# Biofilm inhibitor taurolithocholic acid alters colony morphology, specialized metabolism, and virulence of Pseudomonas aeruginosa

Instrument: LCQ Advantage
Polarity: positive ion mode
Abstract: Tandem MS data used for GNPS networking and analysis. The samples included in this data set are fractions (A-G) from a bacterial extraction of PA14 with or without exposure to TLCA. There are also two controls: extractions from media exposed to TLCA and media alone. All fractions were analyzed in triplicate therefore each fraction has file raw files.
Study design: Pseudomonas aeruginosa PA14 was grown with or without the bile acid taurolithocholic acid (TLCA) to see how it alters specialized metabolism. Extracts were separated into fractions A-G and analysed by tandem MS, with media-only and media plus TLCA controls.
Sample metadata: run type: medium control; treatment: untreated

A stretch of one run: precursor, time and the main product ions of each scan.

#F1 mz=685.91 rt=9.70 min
298.50 5
354.72 11
355.93 13
356.79 15
358.01 7
358.82 9
359.56 11
360.51 18
428.81 83
429.79 100
430.77 79
444.54 2
445.78 5
460.03 11
651.23 4
667.52 4
668.12 3
685.93 23

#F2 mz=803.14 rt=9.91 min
359.64 3
413.00 100
435.10 4
668.79 3
676.11 6
687.72 6
697.95 2
706.21 11
749.20 6
784.57 4
795.64 5
803.11 3

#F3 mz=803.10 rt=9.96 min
410.88 4
412.11 10
412.98 100
414.88 6
541.04 4
610.76 5
632.55 6
696.48 5
735.61 17
743.05 7
756.42 14
770.62 10

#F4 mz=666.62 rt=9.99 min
212.66 24
325.50 27
533.94 100
536.92 63
544.75 39
548.54 18
552.17 59
607.87 22
620.83 95
635.07 15
647.87 52

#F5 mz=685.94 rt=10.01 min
284.68 4
298.36 4
354.78 12
356.01 7
356.81 5
358.34 20
359.50 20
360.45 23
373.51 3
428.81 72
429.81 64
430.75 100
446.77 4
460.94 3
462.50 3
667.38 5
684.20 6
685.91 30

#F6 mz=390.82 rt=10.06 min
112.44 5
148.85 100
166.63 56
259.79 6
260.51 23
277.60 3
278.62 93

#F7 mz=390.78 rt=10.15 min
112.44 7
148.84 100
166.65 54
259.45 3
260.38 28
277.26 2
278.61 93

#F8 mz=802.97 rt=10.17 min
262.82 41
300.72 13
305.61 25
413.03 97
503.20 5
516.59 52
564.23 15
587.34 31
671.54 25
737.76 100
741.81 42
802.93 6

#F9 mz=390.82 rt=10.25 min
112.57 4
148.87 100
166.63 52
259.72 3
260.41 26
278.61 89

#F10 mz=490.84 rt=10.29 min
246.95 4
266.54 26
273.89 3
278.28 4
284.12 7
334.02 2
378.69 100
396.03 3
408.37 3
409.93 16
410.55 6
454.34 7
472.98 8
476.15 6
481.01 9
482.83 3
490.83 15

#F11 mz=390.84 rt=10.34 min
112.52 6
148.87 100
166.57 48
258.98 3
260.39 25
277.67 5
278.64 82

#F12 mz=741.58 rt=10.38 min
354.73 10
497.04 7
511.92 6
582.83 11
629.88 2
631.84 9
650.13 8
651.64 3
667.25 12
694.96 7
699.28 4
705.43 10
713.93 10
728.83 6
741.24 100

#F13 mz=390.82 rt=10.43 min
112.43 6
148.84 100
166.63 57
260.31 28
278.59 88

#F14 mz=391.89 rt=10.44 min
112.57 4
148.87 54
149.84 2
166.69 25
258.66 6
260.32 59
278.62 100
279.68 3
390.23 4

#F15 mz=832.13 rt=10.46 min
251.07 5
266.87 14
268.79 17
282.70 7
284.48 6
298.36 34
344.78 5
354.73 100
358.36 11
372.55 23
414.61 5
428.66 18
502.89 11
683.77 10
754.74 10
767.71 5
814.78 10
831.78 16

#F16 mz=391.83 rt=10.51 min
112.63 6
148.83 66
166.65 32
259.08 6
260.34 51
261.40 2
278.64 100

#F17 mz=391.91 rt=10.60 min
112.64 5
148.85 65
149.85 3
166.64 22
257.90 2
259.21 6
260.32 57
277.60 3
278.65 100

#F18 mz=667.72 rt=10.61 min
468.84 20
522.49 64
524.78 100
555.24 8
570.11 49
620.24 92

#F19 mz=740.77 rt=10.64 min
511.97 24
518.83 11
527.97 21
582.08 29
600.49 24
627.18 8
650.36 9
704.51 37
705.85 13
708.27 37
712.06 8
723.09 30
726.08 4
741.13 100

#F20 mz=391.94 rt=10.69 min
112.38 7
148.88 78
149.85 3
166.68 27
180.63 3
258.10 2
258.97 5
259.61 4
260.39 55
278.61 100
279.65 4

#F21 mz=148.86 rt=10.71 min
85.95 3
100.03 1
100.90 1
102.29 2
116.52 18
118.49 1
120.09 2
129.66 1
130.62 3
134.33 4
146.96 3
148.80 100

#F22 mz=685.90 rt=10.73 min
298.31 4
344.22 3
354.80 12
355.81 6
358.45 23
359.47 19
360.58 10
372.63 5
428.76 80
429.76 100
430.81 91
444.92 3
446.67 9
460.46 3
461.41 3
667.50 8
668.48 4
685.83 23

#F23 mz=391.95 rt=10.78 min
112.64 5
148.88 53
149.95 2
166.64 24
258.55 2
259.44 4
260.40 55
278.63 100
279.62 4

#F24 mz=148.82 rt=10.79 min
85.78 4
99.84 1
104.78 2
106.89 2
112.77 2
116.51 16
120.55 1
121.72 2
130.80 1
134.04 2
146.67 1
148.83 100

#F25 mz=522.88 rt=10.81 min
283.27 4
298.72 4
300.25 6
301.52 4
334.63 8
351.15 6
361.89 4
381.87 6
390.79 29
392.90 4
394.70 5
395.59 24
396.61 29
409.66 100
410.67 55
504.08 10
505.09 4
522.82 20

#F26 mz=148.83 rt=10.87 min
69.51 2
85.67 8
86.66 1
100.39 2
101.73 1
116.04 5
116.65 4
130.50 5
134.33 6
148.82 100

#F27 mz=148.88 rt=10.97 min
72.70 3
85.70 6
86.82 2
101.71 5
102.50 2
103.59 3
104.72 4
113.87 2
116.52 9
120.83 5
129.74 2
130.66 6
134.37 9
148.84 100

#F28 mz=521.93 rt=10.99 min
297.43 5
301.47 2
333.57 7
351.29 9
381.63 2
390.83 2
394.60 3
395.52 37
409.59 100
470.49 2
521.88 15

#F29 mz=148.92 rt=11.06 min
72.61 3
85.79 5
104.85 1
116.51 8
121.79 7
130.29 5
132.95 5
134.48 3
135.75 3
148.80 100

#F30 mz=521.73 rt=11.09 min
221.66 3
297.00 2
297.71 7
333.56 9
350.51 4
351.37 6
365.52 3
393.59 2
394.96 4
395.60 45
408.05 2
408.88 2
409.59 100
521.70 7

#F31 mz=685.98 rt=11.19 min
286.55 4
342.89 3
354.75 15
355.79 8
356.82 7
358.52 18
359.51 14
360.33 16
373.27 3
428.77 64
429.75 91
430.76 100
444.74 6
445.64 6
446.66 7
461.33 3
667.68 7
685.82 19

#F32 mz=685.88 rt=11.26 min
281.90 3
312.74 2
354.82 11
355.75 8
356.83 5
358.36 22
359.47 11
360.41 14
372.38 3
428.79 53
429.79 100
430.79 74
445.51 5
446.63 6
651.60 2
667.20 6
668.80 2
685.75 15

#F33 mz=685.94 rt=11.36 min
298.69 3
354.87 13
355.75 10
356.81 8
357.75 6
358.59 27
359.57 18
360.53 18
372.83 4
428.78 79
429.77 98
430.75 100
445.72 8
462.53 3
667.39 6
668.22 4
683.99 7
685.82 22

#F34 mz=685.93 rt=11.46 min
284.55 8
298.81 8
354.83 8
355.75 11
356.77 6
358.52 22
359.44 14
360.44 10
372.70 4
374.38 4
428.80 66
429.78 100
430.81 89
445.70 7
446.84 4
667.50 3
684.01 3
685.82 31

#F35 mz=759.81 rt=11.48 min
266.79 11
280.95 14
281.84 9
283.55 7
294.56 7
297.82 21
298.55 67
299.49 35
300.43 14
355.69 8
358.40 22
428.67 31
429.76 47
430.86 12
502.72 34
503.77 100
504.68 30
741.56 29

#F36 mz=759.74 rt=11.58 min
280.83 17
282.00 12
297.85 21
298.60 100
299.53 53
300.53 13
341.76 9
354.85 9
358.46 21
359.52 10
360.56 13
428.71 36
429.74 44
430.79 10
502.68 59
503.72 88
504.66 30
741.60 18

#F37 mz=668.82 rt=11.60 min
299.76 58
430.27 27
435.59 4
440.02 40
554.81 33
562.38 24
622.46 57
624.92 9
630.40 100
634.77 51
636.73 21
659.50 44
669.04 56

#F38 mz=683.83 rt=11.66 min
284.76 3
354.78 11
358.42 32
372.54 3
428.72 100
444.54 3
683.85 10

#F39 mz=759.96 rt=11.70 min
266.71 7
281.04 17
282.02 8
298.45 100
299.48 40
300.46 35
354.81 9
357.97 11
358.59 12
359.38 10
428.82 34
429.79 44
430.83 25
502.67 36
503.67 82
504.68 40
741.49 22
759.87 9

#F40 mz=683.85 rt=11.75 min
284.65 3
298.44 3
354.77 14
357.79 3
358.48 31
428.74 100
683.93 7

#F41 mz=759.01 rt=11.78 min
266.88 9
280.92 6
297.84 17
298.49 80
299.49 34
312.47 4
354.69 9
358.37 19
359.46 10
428.73 35
429.81 15
444.67 4
502.70 100
503.72 28
518.71 5
740.52 4
757.15 7
759.04 5

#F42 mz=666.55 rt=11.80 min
280.79 18
504.76 37
514.66 22
533.34 33
568.93 7
609.19 34
611.69 25
637.37 18
638.32 43
649.14 100
658.02 62
666.60 7

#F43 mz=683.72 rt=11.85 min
284.58 3
298.57 3
354.76 13
357.84 4
358.47 32
372.48 3
428.75 100
444.68 4
683.82 6

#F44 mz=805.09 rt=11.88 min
412.92 96
413.97 100
601.15 7
642.81 8
657.03 7
657.98 4
671.04 5
717.01 3
724.33 4
736.71 3
785.57 7
793.87 12

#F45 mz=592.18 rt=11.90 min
433.30 10
435.31 17
439.77 17
464.23 18
465.37 75
508.67 6
511.86 6
549.55 39
559.96 8
561.64 12
565.04 14
574.18 14
582.94 22
591.78 100

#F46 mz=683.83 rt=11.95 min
284.61 3
298.57 2
354.83 13
357.82 4
358.48 25
428.08 2
428.73 100
444.69 2
460.53 2
683.78 13

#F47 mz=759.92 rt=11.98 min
280.84 13
282.02 7
297.72 11
298.45 80
299.49 62
300.58 24
354.80 7
355.98 7
358.43 14
359.71 8
428.78 39
429.71 39
430.86 19
502.75 48
503.68 100
504.72 46
741.51 10
760.12 7

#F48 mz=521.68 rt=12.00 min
263.62 2
283.56 2
297.49 10
298.55 2
300.14 3
333.67 5
350.73 8
351.46 6
381.55 3
395.51 63
408.20 2
409.64 100
457.46 2
500.98 3
505.80 4
521.82 7

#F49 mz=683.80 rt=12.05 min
284.63 2
298.35 2
354.78 12
358.43 28
428.73 100
444.70 3
683.61 7

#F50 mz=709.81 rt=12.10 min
318.76 16
449.41 11
462.94 22
564.85 61
641.74 38
646.43 20
665.94 43
690.11 18
692.20 41
708.30 100
709.80 72

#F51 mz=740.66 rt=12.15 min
581.82 7
605.27 7
637.55 23
681.93 4
693.47 28
698.34 6
740.39 100

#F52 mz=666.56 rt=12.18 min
186.88 45
274.44 25
477.98 47
538.04 77
550.86 11
580.96 11
621.83 49
633.69 33
649.15 100
666.91 34

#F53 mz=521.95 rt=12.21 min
297.47 6
299.50 2
333.62 4
351.14 9
365.47 3
394.46 4
395.54 38
409.62 100
469.99 2
521.84 31

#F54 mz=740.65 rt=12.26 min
270.39 62
511.88 100
640.71 47
652.99 64
665.92 25
673.10 29
681.93 44
693.96 9

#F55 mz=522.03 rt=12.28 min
279.61 3
297.44 5
333.55 7
350.35 5
351.27 7
390.74 4
394.91 10
395.64 42
409.60 100
503.53 3
521.89 15

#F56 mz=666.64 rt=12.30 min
536.02 100
541.73 4
557.54 50
571.53 41
603.02 16
641.36 38

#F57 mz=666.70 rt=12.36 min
367.50 51
446.62 87
451.84 25
460.40 100
534.04 28
547.75 18
619.59 48
621.81 56
633.72 26
638.68 63

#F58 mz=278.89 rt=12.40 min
97.40 4
115.79 3
121.17 7
147.01 4
148.83 53
165.48 5
166.53 25
198.85 5
202.04 4
203.34 23
204.51 100
222.58 6
235.69 9
242.84 13
251.62 5
260.73 16
261.61 5
278.85 57

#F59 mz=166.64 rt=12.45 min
119.09 2
119.80 42
120.87 27
134.56 9
146.93 2
148.01 2
148.69 66
152.51 9
165.01 7
166.82 100

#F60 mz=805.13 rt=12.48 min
254.84 3
301.69 3
413.04 100
414.09 62
520.72 13
559.63 9
569.10 2
610.92 5
624.76 11
628.91 22
678.62 9
700.95 4
740.89 9
760.06 7
793.56 5
